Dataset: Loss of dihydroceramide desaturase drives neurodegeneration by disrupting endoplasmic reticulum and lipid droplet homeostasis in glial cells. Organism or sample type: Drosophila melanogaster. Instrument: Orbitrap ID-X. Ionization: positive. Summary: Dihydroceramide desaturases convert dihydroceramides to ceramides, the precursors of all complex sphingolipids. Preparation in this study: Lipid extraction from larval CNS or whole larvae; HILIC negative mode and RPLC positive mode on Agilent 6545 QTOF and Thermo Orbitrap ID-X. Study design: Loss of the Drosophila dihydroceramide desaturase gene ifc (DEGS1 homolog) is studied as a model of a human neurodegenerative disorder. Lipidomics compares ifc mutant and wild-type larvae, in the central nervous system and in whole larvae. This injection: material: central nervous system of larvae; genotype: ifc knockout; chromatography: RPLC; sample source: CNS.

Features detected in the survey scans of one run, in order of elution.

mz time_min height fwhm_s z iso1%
726.530 14.76 1.5e5 4 - -
374.917 14.76 6.9e4 31 - -
1154.749 14.76 9.5e4 5 1 68
768.577 14.76 8.8e4 4 1 64
824.476 14.76 4.7e4 2 - -
397.347 14.77 8.4e4 3 - -
884.534 14.77 5.9e4 6 - -
661.528 14.77 5.5e4 2 - -
408.368 14.77 4.4e4 4 - -
699.502 14.77 4.8e4 4 - -
601.519 14.78 2.3e5 6 1 54
696.538 14.78 2.0e5 4 1 44
512.504 14.78 1.5e5 6 1 45
1099.784 14.78 1.4e5 5 1 67
760.512 14.78 1.2e5 6 1 34
1094.829 14.78 6.5e4 4 1 66
719.614 14.78 4.0e4 4 - -
861.548 14.79 1.7e5 5 1 47
883.530 14.79 9.1e4 6 - -
727.534 14.79 8.2e4 4 - -
380.339 14.79 1.1e5 5 - -
906.606 14.79 9.4e4 5 1 53
650.475 14.79 8.4e4 3 - -
676.491 14.79 4.5e4 4 - -
595.460 14.80 1.0e5 5 1 21
792.538 14.80 6.2e4 8 1 49
595.470 14.80 5.9e4 5 - -
650.530 14.80 5.5e4 5 - -
1077.802 14.80 4.4e4 3 - -
590.445 14.81 9.7e4 4 - -
610.577 14.81 8.4e4 12 - -
606.476 14.81 6.5e4 6 1 38
681.494 14.81 5.7e4 7 - -
1116.782 14.81 5.1e4 3 - -
767.330 14.81 3.9e4 5 - -
1110.824 14.81 6.3e4 3 1 56
461.273 14.82 5.0e4 7 - -
745.349 14.82 4.5e4 5 - -
620.492 14.82 2.9e5 5 1 40
1115.779 14.82 6.2e4 3 - -
571.380 14.82 5.1e4 5 - -
574.491 14.83 4.6e4 7 - -
611.580 14.83 4.3e4 9 - -
605.456 14.84 1.7e5 5 1 38
717.516 14.84 1.2e5 6 1 13
758.471 14.86 2.2e5 7 1 42
573.488 14.86 1.2e5 6 - -
1428.005 14.86 5.0e4 4 1 78
802.615 14.86 4.5e4 7 - -
766.533 14.86 4.4e4 8 - -
912.452 14.86 1.5e5 7 - -
890.471 14.86 8.7e4 6 - -
956.416 14.86 7.1e4 7 1 53
843.448 14.86 6.7e4 6 1 51
978.398 14.86 4.5e4 7 1 59
935.438 14.86 4.2e4 7 - -
815.627 14.88 7.7e4 7 1 48
934.434 14.88 9.6e4 7 - -
664.463 14.88 4.6e4 5 - -
488.358 14.88 4.0e4 2 - -
801.611 14.89 9.1e4 7 - -
913.456 14.89 6.5e4 7 1 30
724.507 14.89 5.3e4 27 - -
891.474 14.89 4.4e4 6 - -
950.400 14.89 4.3e4 7 1 45
928.420 14.89 4.2e4 6 1 37
804.551 14.93 1.3e5 13 1 52
785.579 14.93 6.7e4 6 - -
225.207 14.93 1.2e5 31 - -
434.846 14.94 6.5e4 31 - -
790.559 14.94 6.5e4 7 - -
547.823 14.94 4.0e4 14 - -
517.903 14.95 1.1e5 8 2 73
304.888 14.95 4.6e4 33 - -
791.562 14.96 3.8e4 6 - -
418.881 14.97 1.7e5 31 - -
766.523 14.97 1.6e5 6 1 46
440.863 14.97 1.3e5 30 - -
1034.797 14.97 9.0e4 7 1 70
327.895 14.99 7.9e4 24 - -
808.510 14.99 7.9e4 7 1 47
321.878 14.99 3.9e4 27 - -
282.906 15.00 4.3e4 32 - -
572.863 15.01 5.3e4 28 - -
752.603 15.01 4.1e4 6 1 53
220.935 15.01 2.3e5 32 - -
724.572 15.01 2.1e5 6 1 42
242.917 15.01 1.7e5 31 - -
677.494 15.01 8.7e4 6 - -
255.945 15.01 6.9e4 33 - -
264.899 15.01 6.0e4 28 - -
594.845 15.01 5.7e4 20 - -
456.828 15.02 4.7e4 17 - -
676.491 15.03 2.0e5 7 - -
396.899 15.03 1.4e5 31 - -
616.827 15.04 4.3e4 13 - -
462.845 15.05 7.8e4 19 - -
664.491 15.05 7.2e4 7 - -
422.399 15.05 1.5e5 7 1 27
774.528 15.06 1.1e5 7 1 49
844.451 15.08 4.6e4 7 - -
766.553 15.10 6.9e4 27 1 50
928.421 15.10 4.4e4 7 1 54
934.434 15.11 1.3e5 6 1 46
801.611 15.11 1.1e5 6 1 56
470.420 15.11 7.3e4 25 - -
1428.005 15.11 5.4e4 5 - -
950.400 15.11 5.2e4 7 1 43
821.466 15.11 4.7e4 5 1 51
758.471 15.12 2.9e5 6 1 43
912.452 15.12 1.8e5 6 1 42
573.488 15.12 1.2e5 6 1 44
728.520 15.12 1.0e5 7 1 45
890.471 15.12 8.8e4 6 1 45
820.441 15.12 4.8e4 5 1 38
798.459 15.12 4.4e4 6 1 53
826.458 15.12 3.9e4 6 1 63
815.627 15.12 9.6e4 6 1 58
956.416 15.12 9.2e4 6 1 55
654.530 15.13 1.5e5 5 1 38
843.448 15.13 9.1e4 7 - -
682.562 15.13 7.5e4 5 1 43
978.398 15.13 5.7e4 7 1 41
1429.008 15.13 5.1e4 4 1 42
759.565 15.13 4.1e4 6 1 34
770.569 15.19 1.3e5 7 1 48
645.476 15.20 6.4e4 6 2 74
661.528 15.21 4.5e4 5 1 44
928.560 15.23 1.6e5 7 1 75
886.513 15.23 1.5e5 7 1 67
942.576 15.23 6.4e4 6 - -
743.240 15.23 4.7e4 4 1 58
914.545 15.23 4.5e4 7 1 58
716.229 15.24 2.5e5 5 1 55
702.507 15.24 2.5e5 11 1 48
858.482 15.24 1.0e5 9 1 63
744.260 15.24 6.4e4 5 1 61
648.496 15.24 4.3e4 5 - -
718.228 15.26 9.1e4 6 1 50
943.578 15.26 4.1e4 7 1 49
754.561 15.27 2.1e5 4 1 47
739.525 15.27 1.6e5 5 - -
649.528 15.27 1.4e5 10 1 43
725.510 15.27 1.1e5 5 1 40
888.516 15.27 4.3e4 9 - -
982.431 15.27 3.9e4 7 - -
690.507 15.27 1.2e5 6 1 43
681.472 15.27 1.0e5 5 1 50
960.450 15.28 4.4e4 8 - -
784.486 15.29 1.2e5 7 - -
938.468 15.29 7.7e4 8 - -
599.504 15.30 6.1e4 6 1 48
1472.067 15.31 2.3e5 5 - -
908.517 15.31 1.7e5 7 - -
881.512 15.31 1.3e5 9 1 60
448.291 15.31 9.8e4 44 1 29
827.627 15.31 9.6e4 3 1 39
210.134 15.31 8.9e4 49 - -
785.489 15.31 7.9e4 8 - -
916.486 15.31 6.4e4 7 - -
1124.294 15.31 6.2e4 3 - -
744.453 15.31 6.0e4 37 - -
1150.426 15.31 5.9e4 10 - -
1163.298 15.31 5.8e4 6 - -
841.643 15.31 5.4e4 6 - -
939.472 15.31 5.1e4 6 - -
600.468 15.31 4.9e4 37 - -
1413.017 15.31 4.8e4 5 - -
842.646 15.31 4.8e4 3 - -
368.389 15.31 4.7e4 5 - -
584.473 15.31 4.7e4 8 - -
1209.292 15.31 4.3e4 5 - -
952.577 15.31 4.2e4 4 - -
571.429 15.31 4.1e4 2 - -
876.531 15.31 3.9e4 8 - -
672.411 15.31 3.9e4 6 - -
875.495 15.31 4.8e4 8 - -
733.588 15.32 3.2e5 4 1 18
1473.071 15.32 2.1e5 4 1 51
1414.020 15.32 6.4e4 4 1 75
1125.295 15.32 6.2e4 3 - -
851.001 15.32 6.0e4 6 - -
843.018 15.32 4.7e4 9 - -
658.510 15.32 4.2e4 50 - -
820.662 15.33 1.8e5 6 1 44
743.544 15.33 1.2e5 6 2 123
1121.311 15.33 1.0e5 4 - -
862.589 15.33 9.6e4 7 - -
1110.320 15.33 8.9e4 4 - -
909.521 15.33 6.4e4 9 - -
805.642 15.33 5.8e4 6 - -
493.353 15.33 4.8e4 8 - -
1117.801 15.33 4.5e4 4 - -
794.016 15.33 3.9e4 7 2 74
822.523 15.34 3.1e5 9 1 47
952.481 15.34 3.0e5 10 1 41
882.606 15.34 3.0e5 8 1 56
833.674 15.34 2.8e5 7 1 54
812.494 15.34 1.3e5 10 - -
853.508 15.34 1.1e5 7 - -
